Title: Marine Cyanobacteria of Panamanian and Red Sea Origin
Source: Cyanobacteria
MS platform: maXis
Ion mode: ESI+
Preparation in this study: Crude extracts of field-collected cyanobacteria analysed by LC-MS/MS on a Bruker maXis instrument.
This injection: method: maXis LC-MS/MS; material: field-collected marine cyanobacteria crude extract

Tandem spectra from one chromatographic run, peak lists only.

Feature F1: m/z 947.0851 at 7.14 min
mz,intensity
109.064,35
188.051,41
202.063,87
206.997,44
219.091,36
353.143,40
354.136,31
389.103,82
391.108,46
425.076,38
427.075,27
447.067,766
448.072,250
449.065,679
450.065,282
451.063,125
452.068,34
483.044,830
484.052,139
485.040,999
486.043,176
487.035,382
488.036,117
489.031,72
490.043,37
547.843,34
654.195,36
669.190,28

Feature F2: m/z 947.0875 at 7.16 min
mz,intensity
181.002,27
188.052,46
206.997,55
219.093,50
353.131,34
389.114,33
426.079,34
447.067,991
447.179,27
448.068,249
449.063,999
450.066,292
451.058,171
452.063,115
483.044,898
484.047,240
485.041,867
486.044,193
487.039,355
488.040,111
489.033,78
529.286,26
591.196,44
611.178,26
654.211,32
655.190,57
917.977,26
945.086,27

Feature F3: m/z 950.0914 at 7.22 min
mz,intensity
188.054,41
206.997,52
208.993,46
304.014,42
307.938,40
343.672,43
389.109,61
391.107,39
425.085,36
427.069,36
447.065,590
448.072,256
449.063,790
450.067,196
451.059,368
452.061,40
454.073,36
459.064,38
481.144,40
483.040,460
484.045,249
485.040,999
486.043,416
487.036,862
488.042,187
489.029,226
495.050,57
501.029,42

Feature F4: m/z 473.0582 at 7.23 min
mz,intensity
163.008,119
173.033,117
187.050,63
188.052,999
189.053,128
219.086,67
256.992,55
286.016,72
391.096,78
409.760,76
413.273,53
445.290,83
473.060,150

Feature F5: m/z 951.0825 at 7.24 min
mz,intensity
109.064,44
166.096,39
241.095,38
242.078,33
391.103,38
425.808,43
428.875,43
447.066,468
448.068,216
449.064,896
450.068,332
451.062,434
451.126,43
452.061,162
453.074,34
481.141,41
483.044,274
484.045,166
485.040,999
486.047,405
487.036,623
487.194,36
488.038,258
489.036,187
490.029,86
491.027,43
495.046,117
497.044,29

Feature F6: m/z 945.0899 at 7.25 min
mz,intensity
207.001,19
208.992,25
219.092,54
220.096,17
238.040,13
241.079,15
353.129,39
389.109,34
391.110,20
397.065,13
425.085,42
427.081,22
447.069,999
448.071,301
449.065,751
450.069,160
451.063,125
452.065,19
482.798,12
483.044,693
484.045,178
484.129,14
485.042,798
486.045,199
487.040,280
488.039,46
489.031,47
945.093,17

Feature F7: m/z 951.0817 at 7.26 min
mz,intensity
134.098,41
135.105,37
219.101,38
239.036,37
240.040,37
389.118,58
390.384,42
391.101,43
392.117,41
447.068,462
448.074,147
449.065,861
449.201,61
450.067,364
451.061,368
452.059,112
453.057,31
483.046,244
484.048,156
485.041,999
486.043,450
487.038,868
488.039,216
489.033,230
490.033,176
495.040,39
655.205,46
947.070,36

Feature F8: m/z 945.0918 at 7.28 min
mz,intensity
188.049,22
199.086,17
206.995,41
208.998,38
219.093,28
241.077,30
389.108,46
389.158,26
390.114,21
391.101,17
425.085,22
427.080,18
447.067,927
448.071,294
449.065,797
450.066,159
451.061,134
452.066,32
453.073,17
483.043,999
484.046,256
484.127,20
485.041,992
486.043,292
487.038,310
488.042,73
489.034,39
653.176,21

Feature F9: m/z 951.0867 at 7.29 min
mz,intensity
134.099,45
188.050,37
208.995,37
219.090,40
220.094,36
238.035,43
317.209,39
389.106,61
390.115,93
391.108,39
433.202,41
447.066,297
448.068,323
449.063,766
450.065,305
451.062,382
452.061,57
453.062,60
483.040,317
484.049,125
485.040,999
486.043,358
487.038,771
488.042,278
489.037,181
490.044,54
539.288,36
593.204,38

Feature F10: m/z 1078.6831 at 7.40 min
mz,intensity
267.171,12
284.185,12
447.066,12
485.055,13
547.811,32
548.336,11
550.368,17
551.374,14
588.373,10
611.396,15
622.185,15
662.477,14
663.430,18
694.382,12
775.449,15
1056.715,12
1057.721,29
1058.718,17
1078.688,999

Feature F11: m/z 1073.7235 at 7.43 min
mz,intensity
156.098,616
168.101,336
183.111,344
267.178,304
298.209,480
395.264,695
409.276,919
456.807,496
483.041,320
549.358,687
613.296,320
662.438,312
775.525,599
777.563,424
1056.707,999
1057.698,607
1058.692,312
1070.701,424
1071.720,583

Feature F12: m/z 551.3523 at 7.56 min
mz,intensity
141.060,33
156.069,47
170.092,31
199.096,23
215.095,31
230.107,26
303.140,22
425.218,22
465.240,24
483.038,45
513.612,32
551.356,999

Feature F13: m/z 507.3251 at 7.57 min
mz,intensity
134.093,30
142.053,42
156.081,39
170.104,47
171.063,34
200.103,47
214.124,64
227.200,56
232.083,50
243.126,37
340.986,48
361.242,44
381.179,58
421.224,50
488.310,32
505.369,37
507.327,999

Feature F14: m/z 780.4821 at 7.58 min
mz,intensity
222.102,57
261.112,101
276.140,74
299.243,66
317.200,122
353.141,58
360.232,67
434.308,81
447.064,178
448.067,131
449.069,165
450.068,101
483.038,244
484.026,108
485.036,320
486.042,53
487.037,103
501.035,67
619.923,86
657.307,80
780.483,999

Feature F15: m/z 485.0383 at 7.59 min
mz,intensity
105.071,56
134.097,96
143.025,58
145.021,56
178.999,60
188.054,180
206.997,56
208.995,53
209.115,40
219.093,56
268.133,42
288.968,39
353.142,39
357.183,39
368.101,41
389.104,49
391.106,57
415.241,38
425.086,39
429.080,51
447.067,999
448.070,394
449.063,720
450.064,242
451.062,120
467.331,51
483.042,427
485.041,592

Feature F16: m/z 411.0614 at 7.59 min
mz,intensity
115.025,122
115.054,106
117.069,248
118.066,74
122.979,103
126.016,94
139.030,108
140.052,457
141.050,107
145.064,205
148.988,88
153.047,221
154.053,80
155.043,216
156.052,114
181.041,241
189.022,362
191.020,209
250.143,99
252.995,914
253.999,103
254.990,999
256.000,146
256.987,426
271.152,182
408.207,88
409.065,803
411.064,840

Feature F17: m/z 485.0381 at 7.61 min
mz,intensity
134.096,71
143.026,143
145.022,58
179.001,120
180.998,149
186.031,51
188.052,205
189.056,76
208.994,52
219.094,60
224.055,45
241.079,54
256.176,46
257.203,57
268.136,66
359.206,56
390.105,52
391.104,81
425.080,49
426.096,43
447.066,999
448.067,364
449.062,678
450.065,251
451.067,239
452.060,43
483.041,741
485.039,427

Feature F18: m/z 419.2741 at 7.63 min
mz,intensity
105.070,85
108.058,64
109.062,65
111.081,180
115.055,72
119.086,72
121.098,84
131.083,98
137.095,80
142.058,89
143.083,67
144.964,112
145.064,78
147.083,59
147.116,66
150.099,80
153.054,146
156.092,106
157.102,164
171.114,85
172.123,87
189.128,106
214.967,101
251.041,70
269.055,161
271.049,67
285.120,59
419.276,999

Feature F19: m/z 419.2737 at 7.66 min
mz,intensity
95.086,42
109.062,35
109.101,36
111.081,44
117.073,31
132.089,40
135.040,29
142.061,51
153.055,128
155.071,46
156.088,40
158.944,38
171.120,46
178.075,42
182.052,29
189.129,42
190.131,34
214.965,82
250.848,30
251.049,40
269.052,48
293.129,50
356.198,32
402.242,39
403.975,31
416.730,49
417.309,32
419.277,999

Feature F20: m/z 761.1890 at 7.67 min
mz,intensity
134.096,38
188.052,73
206.997,96
219.106,34
238.036,43
301.140,125
302.143,35
303.154,34
303.189,41
353.130,35
354.133,60
389.106,52
391.112,29
413.102,40
427.075,55
447.067,644
448.066,228
449.066,731
450.063,125
451.068,125
483.043,999
484.047,216
485.040,887
486.041,204
487.041,222
488.047,68
490.024,50
759.506,42

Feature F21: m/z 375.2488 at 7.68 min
mz,intensity
91.052,42
97.012,43
105.068,43
119.085,46
131.088,41
139.008,37
140.052,52
144.046,61
157.014,71
157.101,48
175.030,48
178.067,82
183.086,58
239.162,58
249.109,43
272.149,42
275.187,57
290.200,44
314.199,36
344.083,42
356.205,104
357.096,60
358.215,37
372.203,47
375.250,999

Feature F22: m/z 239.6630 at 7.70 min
mz,intensity
133.032,339
134.112,293
137.067,209
143.021,209
143.075,228
151.090,609
154.111,274
181.088,460
182.096,293
189.094,246
196.110,288
203.116,265
204.119,999
205.048,283
206.999,232
218.137,655
221.122,223
225.144,906
229.286,265
230.100,195

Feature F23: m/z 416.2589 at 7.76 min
mz,intensity
105.066,193
121.065,200
135.047,211
136.088,186
152.059,183
157.064,161
171.060,172
178.065,218
207.155,218
271.149,999
272.148,154
273.162,283
292.129,172
293.141,269
333.166,261
368.172,200
377.159,143
397.298,333
398.288,297
401.152,183
414.235,229

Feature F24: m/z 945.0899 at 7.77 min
mz,intensity
181.000,10
188.056,15
206.999,21
208.991,13
219.096,44
238.039,11
241.073,17
242.074,10
353.131,15
389.106,51
390.111,13
391.106,25
425.085,15
427.091,19
447.068,999
448.071,229
449.065,616
450.067,120
451.063,97
452.064,22
483.043,557
484.048,159
485.041,777
486.043,124
487.038,176
488.041,44
489.037,17

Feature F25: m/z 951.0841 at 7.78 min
mz,intensity
188.052,22
207.001,27
207.998,22
208.997,27
241.072,31
268.139,24
389.106,27
391.106,47
425.085,22
429.066,22
430.083,21
447.065,423
448.071,175
449.063,743
450.068,297
450.137,31
451.062,287
452.067,51
453.059,32
483.044,222
484.043,168
485.041,999
486.042,274
487.037,653
488.043,228
489.035,201
489.350,21
490.029,39

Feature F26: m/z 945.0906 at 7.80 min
mz,intensity
134.097,13
188.052,14
206.998,23
208.993,10
219.094,21
241.075,12
353.132,18
389.106,56
391.104,11
425.082,11
427.081,17
447.068,748
448.070,197
449.065,594
450.066,121
451.062,124
452.063,17
483.044,997
484.047,214
485.041,999
486.044,166
487.039,222
488.041,54
489.038,19

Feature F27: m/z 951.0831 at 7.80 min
mz,intensity
188.051,20
202.061,19
206.996,20
208.996,20
219.094,22
241.077,19
353.123,30
354.136,20
389.108,26
390.114,52
391.103,28
425.078,26
427.080,24
447.067,432
448.069,169
449.065,729
450.067,258
451.062,272
452.066,86
453.058,36
483.044,202
484.048,132
485.041,999
486.043,433
487.038,813
488.039,268
489.036,101
490.037,44

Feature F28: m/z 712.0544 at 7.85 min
mz,intensity
134.101,99
179.004,65
180.996,62
188.050,60
219.094,63
249.102,49
257.162,57
389.102,78
425.076,46
427.068,45
444.057,582
445.056,999
445.132,49
446.056,464
446.102,89
447.050,224
448.050,84
449.016,47
449.061,49
463.039,76
464.043,77
485.039,100
485.079,59
486.037,59
499.009,87
503.002,113
694.058,47
712.063,92

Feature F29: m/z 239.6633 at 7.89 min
mz,intensity
107.046,81
137.071,86
139.014,58
140.092,62
143.074,192
150.081,104
151.088,230
154.105,95
155.079,61
157.086,77
158.093,61
165.104,289
175.089,58
181.091,80
182.092,91
187.091,58
189.099,148
190.103,126
192.008,65
196.101,133
203.114,387
204.119,837
218.134,999
225.146,657
226.149,64

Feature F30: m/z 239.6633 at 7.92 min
mz,intensity
107.049,122
108.050,56
122.098,49
137.071,63
143.072,159
151.089,336
154.112,167
157.089,120
165.107,202
167.073,136
181.090,158
182.086,74
190.102,71
196.107,183
203.111,297
204.119,956
205.121,68
211.131,80
214.122,74
218.135,999
225.145,855
226.147,104
236.125,73
